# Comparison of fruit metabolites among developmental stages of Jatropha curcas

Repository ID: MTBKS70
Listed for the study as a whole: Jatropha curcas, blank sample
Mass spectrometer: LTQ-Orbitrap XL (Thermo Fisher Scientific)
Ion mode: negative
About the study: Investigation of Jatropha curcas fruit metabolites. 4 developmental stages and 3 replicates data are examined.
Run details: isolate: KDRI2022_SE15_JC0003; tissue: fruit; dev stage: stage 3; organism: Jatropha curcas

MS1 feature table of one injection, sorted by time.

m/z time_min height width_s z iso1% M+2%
349.077 14.33 9.4e4 13 - - -
755.096 14.36 1.2e5 11 1 24 -
225.057 14.36 1.0e5 13 - - -
199.059 14.36 7.6e4 37 - - -
531.134 14.39 1.6e5 18 1 40 -
897.159 14.39 1.3e5 10 1 30 -
1229.104 14.41 1.2e5 8 1 25 -
1241.349 14.44 2.6e5 10 1 64 23
1025.417 14.44 2.1e5 10 1 41 -
743.096 14.44 1.6e5 8 - - -
893.128 14.44 1.3e5 8 - - -
1172.162 14.44 1.2e5 8 - - -
845.036 14.44 1.1e5 8 1 31 -
479.010 14.44 1.0e5 8 - - -
433.005 14.44 9.5e4 11 - - -
760.132 14.44 6.6e4 6 - - -
198.988 14.46 1.2e5 13 - - -
410.999 14.46 1.1e5 8 - - -
767.133 14.46 1.1e5 10 1 28 -
411.051 14.46 1.0e5 8 - - -
591.086 14.46 7.5e4 8 - - -
355.103 14.52 3.4e5 12 1 16 -
179.059 14.52 1.3e5 10 - - -
179.051 14.52 7.0e4 53 - - -
755.181 14.55 1.3e5 9 - - -
229.071 14.58 4.7e5 10 - - -
164.950 14.58 1.8e5 15 - - -
197.045 14.58 1.5e5 10 - - -
322.122 14.58 1.3e5 161 - - -
225.056 14.58 1.1e5 26 - - -
578.180 14.58 8.9e4 9 - - -
577.103 14.58 8.5e4 16 - - -
865.196 14.58 7.6e4 12 - - -
199.058 14.58 7.5e4 52 - - -
153.056 14.58 6.7e4 7 - - -
836.216 14.61 3.2e5 9 1 44 -
523.085 14.61 2.4e5 7 1 31 32
707.077 14.61 1.7e5 11 - - -
709.074 14.61 1.3e5 9 - - -
409.134 14.61 9.2e4 9 - - -
117.056 14.61 8.2e4 9 - - -
179.052 14.61 6.7e4 74 - - -
399.024 14.64 6.8e5 45 - - -
660.396 14.64 2.6e5 234 - - -
651.249 14.64 1.1e5 7 - - -
1180.434 14.64 1.1e5 28 - - -
173.045 14.64 8.7e4 31 - - -
403.019 14.64 7.1e4 32 - - -
345.082 14.66 3.0e5 9 - - -
401.108 14.66 2.1e5 9 - - -
395.110 14.66 2.1e5 49 - - -
380.155 14.66 2.0e5 7 - - -
227.055 14.66 1.3e5 11 - - -
323.134 14.66 1.2e5 11 - - -
963.499 14.66 1.2e5 44 - - -
164.071 14.66 1.1e5 9 - - -
267.071 14.66 1.1e5 75 - - -
444.921 14.66 8.4e4 23 - - -
499.144 14.69 1.7e5 16 - - -
195.030 14.69 9.3e4 7 - - -
128.959 14.69 7.3e4 16 - - -
361.113 14.72 8.4e4 7 - - -
533.150 14.75 1.2e5 7 - - -
208.063 14.75 1.2e5 85 - - -
1011.254 14.75 1.1e5 9 - - -
291.108 14.78 7.4e5 7 - - -
175.061 14.78 1.8e5 11 - - -
640.216 14.78 1.5e5 7 - - -
225.067 14.78 1.3e5 37 - - -
337.113 14.78 1.1e5 7 - - -
465.124 14.78 7.1e4 7 - - -
578.152 14.81 1.9e5 11 2 51 -
1157.312 14.81 1.6e5 9 1 62 -
225.057 14.81 1.4e5 19 - - -
193.035 14.84 2.5e5 303 - - -
529.168 14.84 2.5e5 45 - - -
170.046 14.87 2.2e5 9 - - -
350.109 14.87 8.7e4 58 - - -
179.058 14.90 1.4e5 32 - - -
371.097 14.93 1.0e5 9 - - -
344.098 14.93 1.0e5 9 - - -
264.967 14.96 7.6e5 162 - - -
438.930 14.96 5.8e5 159 1 20 -
222.956 14.96 5.4e5 242 - - -
401.021 14.96 4.9e5 45 1 15 -
962.496 14.96 2.0e5 44 - - -
572.064 14.96 1.7e5 45 1 29 -
375.056 14.96 1.0e5 14 - - -
225.068 14.96 8.5e4 61 - - -
268.961 14.96 7.6e4 45 - - -
834.360 14.96 7.5e4 48 - - -
147.030 14.96 7.0e4 55 - - -
571.070 14.99 2.0e5 159 - - -
1319.647 14.99 1.7e5 159 - - -
217.119 14.99 1.6e5 7 - - -
510.154 14.99 1.4e5 47 - - -
441.931 14.99 1.1e5 35 - - -
174.956 15.02 8.1e4 32 - - -
813.076 15.05 2.4e5 14 1 38 -
756.191 15.05 1.2e5 7 - - -
438.071 15.08 6.5e5 9 1 19 60
398.166 15.08 6.1e5 9 1 16 -
146.082 15.08 3.0e5 9 - - -
366.082 15.08 1.6e5 7 - - -
254.079 15.11 4.8e5 9 - - -
281.098 15.11 3.7e5 9 - - -
161.082 15.11 1.9e5 12 - - -
264.108 15.11 1.8e5 9 - - -
309.118 15.11 1.4e5 11 - - -
112.985 15.11 1.4e5 117 - - -
256.077 15.11 1.3e5 9 - - -
1036.183 15.11 8.6e4 7 - - -
225.070 15.11 7.7e4 21 - - -
550.176 15.16 3.1e5 10 1 20 -
279.108 15.16 1.3e5 7 - - -
401.108 15.16 1.0e5 9 - - -
933.192 15.16 8.8e4 7 - - -
345.082 15.19 1.2e5 9 - - -
1012.248 15.22 1.3e5 7 - - -
331.052 15.22 8.8e4 10 - - -
465.087 15.22 8.3e4 9 - - -
429.033 15.22 8.3e4 9 - - -
555.029 15.22 6.7e4 14 - - -
394.062 15.25 6.9e5 10 1 14 -
699.116 15.25 2.9e5 9 1 36 31
421.061 15.25 1.9e5 9 - - -
1161.392 15.25 9.7e4 7 - - -
445.059 15.25 8.3e4 9 - - -
253.056 15.28 3.0e5 164 - - -
843.181 15.28 1.2e5 12 1 43 -
832.185 15.28 9.7e4 9 1 52 -
1146.284 15.28 9.5e4 9 1 43 -
833.152 15.28 8.7e4 7 - - -
703.046 15.28 7.5e4 7 - - -
645.129 15.31 2.2e5 7 1 26 -
519.053 15.31 1.3e5 10 - - -
617.113 15.31 1.1e5 12 - - -
727.191 15.34 2.8e5 11 1 28 -
199.056 15.34 7.8e4 35 - - -
373.113 15.37 1.2e5 9 - - -
179.052 15.37 9.0e4 67 - - -
199.053 15.37 6.7e4 21 - - -
341.090 15.40 2.0e5 7 - - -
535.165 15.40 1.9e5 9 - - -
1321.646 15.40 1.4e5 35 - - -
1178.427 15.43 4.6e5 162 - - -
833.067 15.43 1.1e5 42 1 50 -
261.007 15.43 1.1e5 7 - - -
377.108 15.45 3.6e5 9 - - -
311.098 15.45 1.5e5 11 - - -
865.295 15.45 1.3e5 68 1 25 -
331.103 15.45 1.0e5 9 - - -
577.281 15.45 6.6e4 14 - - -
480.143 15.48 2.4e5 9 1 20 -
613.175 15.48 1.5e5 7 - - -
795.173 15.48 8.6e4 9 - - -
837.098 15.48 7.0e4 11 - - -
221.962 15.51 3.1e5 176 - - -
1450.793 15.51 9.8e4 102 - - -
129.019 15.54 2.2e5 11 - - -
164.950 15.54 1.8e5 220 - - -
819.077 15.54 1.7e5 100 - - -
941.196 15.54 1.4e5 12 1 52 -
1320.650 15.54 1.4e5 159 - - -
478.127 15.54 1.3e5 11 - - -
813.076 15.57 2.7e5 12 1 47 9
313.056 15.57 1.8e5 16 - - -
533.149 15.57 1.3e5 7 - - -
699.205 15.57 9.8e4 84 - - -
1166.181 15.57 9.6e4 39 1 65 29
173.045 15.57 8.4e4 12 - - -
199.056 15.57 7.7e4 54 - - -
743.202 15.60 9.4e4 11 - - -
782.053 15.60 7.5e4 18 - - -
163.957 15.63 8.5e4 103 - - -
519.053 15.66 1.4e5 9 - - -
832.185 15.66 1.1e5 11 - - -
225.064 15.69 3.2e5 12 - - -
375.092 15.69 1.9e5 7 - - -
225.057 15.69 1.7e5 46 - - -
604.112 15.69 8.9e4 14 2 74 -
661.398 15.69 6.6e4 39 - - -
1049.287 15.72 1.6e5 74 1 63 -
835.352 15.72 1.0e5 84 - - -
329.087 15.72 9.6e4 7 - - -
541.082 15.72 9.5e4 12 - - -
225.052 15.72 7.4e4 21 - - -
440.927 15.75 6.8e5 162 - - -
442.924 15.75 3.4e5 107 - - -
1179.430 15.75 3.1e5 86 - - -
569.074 15.75 2.9e5 159 - - -
384.078 15.75 2.4e5 112 1 23 39
304.112 15.75 2.2e5 164 - - -
1449.790 15.75 2.1e5 117 - - -
702.169 15.75 6.8e4 7 - - -
266.964 15.78 4.6e5 162 1 12 -
217.029 15.78 1.6e5 46 - - -
259.129 15.78 1.2e5 9 - - -
411.097 15.78 1.1e5 67 - - -
400.028 15.78 1.0e5 75 - - -
